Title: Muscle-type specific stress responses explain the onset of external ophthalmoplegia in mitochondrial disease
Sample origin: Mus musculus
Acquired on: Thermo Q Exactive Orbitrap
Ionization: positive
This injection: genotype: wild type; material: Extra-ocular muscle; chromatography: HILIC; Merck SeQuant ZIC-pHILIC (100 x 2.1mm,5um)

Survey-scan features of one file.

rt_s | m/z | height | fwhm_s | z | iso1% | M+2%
152 | 298.186 | 7.8e5 | 16 | - | - | -
152 | 193.122 | 7.8e5 | 30 | - | - | -
152 | 352.196 | 7.7e5 | 14 | - | - | -
152 | 534.311 | 7.4e5 | 13 | - | - | -
152 | 258.279 | 7.2e5 | 20 | - | - | -
152 | 314.217 | 6.1e5 | 17 | - | - | -
152 | 281.196 | 5.2e5 | 9 | - | - | -
152 | 181.159 | 4.2e5 | 7 | - | - | -
152 | 298.222 | 3.8e5 | 8 | - | - | -
152 | 195.149 | 3.4e5 | 7 | - | - | -
154 | 234.133 | 1.6e6 | 20 | - | - | -
154 | 237.169 | 1.4e6 | 13 | - | - | -
154 | 280.167 | 1.1e6 | 12 | - | - | -
154 | 270.191 | 1.1e6 | 20 | - | - | -
154 | 264.180 | 9.6e5 | 26 | - | - | -
154 | 274.165 | 8.5e5 | 23 | - | - | -
154 | 217.163 | 6.6e5 | 23 | - | - | -
154 | 139.112 | 6.2e5 | 36 | - | - | -
154 | 262.191 | 5.8e5 | 16 | - | - | -
154 | 268.154 | 4.1e5 | 8 | - | - | -
154 | 299.149 | 3.8e5 | 13 | - | - | -
155 | 336.201 | 1.8e6 | 17 | - | - | -
155 | 197.117 | 1.8e6 | 20 | - | - | -
155 | 216.123 | 1.2e6 | 24 | - | - | -
155 | 240.144 | 1.1e6 | 13 | - | - | -
155 | 490.285 | 1.0e6 | 12 | - | - | -
155 | 288.093 | 9.4e5 | 15 | - | - | -
155 | 257.222 | 8.4e5 | 13 | - | - | -
155 | 210.112 | 7.3e5 | 23 | - | - | -
155 | 195.102 | 5.8e5 | 22 | - | - | -
155 | 338.269 | 4.5e5 | 12 | - | - | -
155 | 115.075 | 4.5e5 | 26 | - | - | -
155 | 237.133 | 4.1e5 | 14 | - | - | -
155 | 137.132 | 3.9e5 | 17 | - | - | -
155 | 172.105 | 3.8e5 | 7 | - | - | -
155 | 236.128 | 3.5e5 | 10 | - | - | -
156 | 199.096 | 2.1e6 | 35 | - | - | -
156 | 157.086 | 1.7e6 | 26 | - | - | -
156 | 171.149 | 1.6e6 | 17 | - | - | -
156 | 265.164 | 1.2e6 | 12 | - | - | -
156 | 202.107 | 1.2e6 | 17 | - | - | -
156 | 232.154 | 1.1e6 | 21 | - | - | -
156 | 165.127 | 1.1e6 | 17 | - | - | -
156 | 127.112 | 8.6e5 | 24 | - | - | -
156 | 267.180 | 7.7e5 | 12 | - | - | -
156 | 220.146 | 7.7e5 | 24 | - | - | -
156 | 208.133 | 7.7e5 | 19 | - | - | -
156 | 133.101 | 6.8e5 | 36 | - | - | -
156 | 189.112 | 6.4e5 | 24 | - | - | -
156 | 276.144 | 6.2e5 | 20 | - | - | -
156 | 226.165 | 6.1e5 | 17 | - | - | -
156 | 235.117 | 6.1e5 | 22 | - | - | -
156 | 151.112 | 5.6e5 | 30 | - | - | -
156 | 289.257 | 4.7e5 | 7 | - | - | -
156 | 208.154 | 4.4e5 | 7 | - | - | -
156 | 184.169 | 4.1e5 | 10 | - | - | -
156 | 240.159 | 3.7e5 | 9 | - | - | -
156 | 338.181 | 3.2e5 | 7 | - | - | -
156 | 212.128 | 3.0e5 | 8 | - | - | -
157 | 292.175 | 1.7e6 | 14 | - | - | -
157 | 230.175 | 1.5e6 | 28 | - | - | -
157 | 186.149 | 1.1e6 | 24 | - | - | -
157 | 212.164 | 1.1e6 | 15 | - | - | -
157 | 254.160 | 8.9e5 | 19 | - | - | -
157 | 113.096 | 6.4e5 | 26 | - | - | -
158 | 149.117 | 1.7e6 | 12 | - | - | -
158 | 207.101 | 1.5e6 | 19 | - | - | -
158 | 252.144 | 1.3e6 | 13 | - | - | -
158 | 322.186 | 1.1e6 | 13 | - | - | -
158 | 225.112 | 1.0e6 | 29 | - | - | -
158 | 85.065 | 8.1e5 | 33 | - | - | -
158 | 410.238 | 3.7e5 | 9 | - | - | -
158 | 159.117 | 3.6e5 | 9 | - | - | -
159 | 231.170 | 1.5e6 | 12 | - | - | -
159 | 268.175 | 1.2e6 | 12 | - | - | -
159 | 139.075 | 1.2e6 | 29 | - | - | -
159 | 179.091 | 1.1e6 | 13 | - | - | -
159 | 174.140 | 1.1e6 | 10 | - | - | -
159 | 174.155 | 1.0e6 | 12 | - | - | -
159 | 173.117 | 9.9e5 | 13 | - | - | -
159 | 150.091 | 7.1e5 | 15 | - | - | -
159 | 179.107 | 6.9e5 | 24 | - | - | -
159 | 181.086 | 6.8e5 | 29 | - | - | -
159 | 103.075 | 6.6e5 | 15 | - | - | -
159 | 174.159 | 5.0e5 | 10 | - | - | -
159 | 222.133 | 4.4e5 | 22 | - | - | -
159 | 154.123 | 4.3e5 | 21 | - | - | -
159 | 177.127 | 3.5e5 | 8 | - | - | -
161 | 155.107 | 2.1e6 | 17 | - | - | -
161 | 260.186 | 2.1e6 | 36 | - | - | -
161 | 223.154 | 1.8e6 | 10 | - | - | -
161 | 446.259 | 1.6e6 | 9 | - | - | -
161 | 117.091 | 1.3e6 | 20 | - | - | -
161 | 327.201 | 1.2e6 | 9 | - | - | -
161 | 59.049 | 1.2e6 | 26 | - | - | -
161 | 180.138 | 6.8e5 | 16 | - | - | -
161 | 218.175 | 4.3e5 | 16 | - | - | -
161 | 99.080 | 3.5e5 | 17 | - | - | -
161 | 111.080 | 3.5e5 | 5 | - | - | -
162 | 253.164 | 1.2e6 | 15 | - | - | -
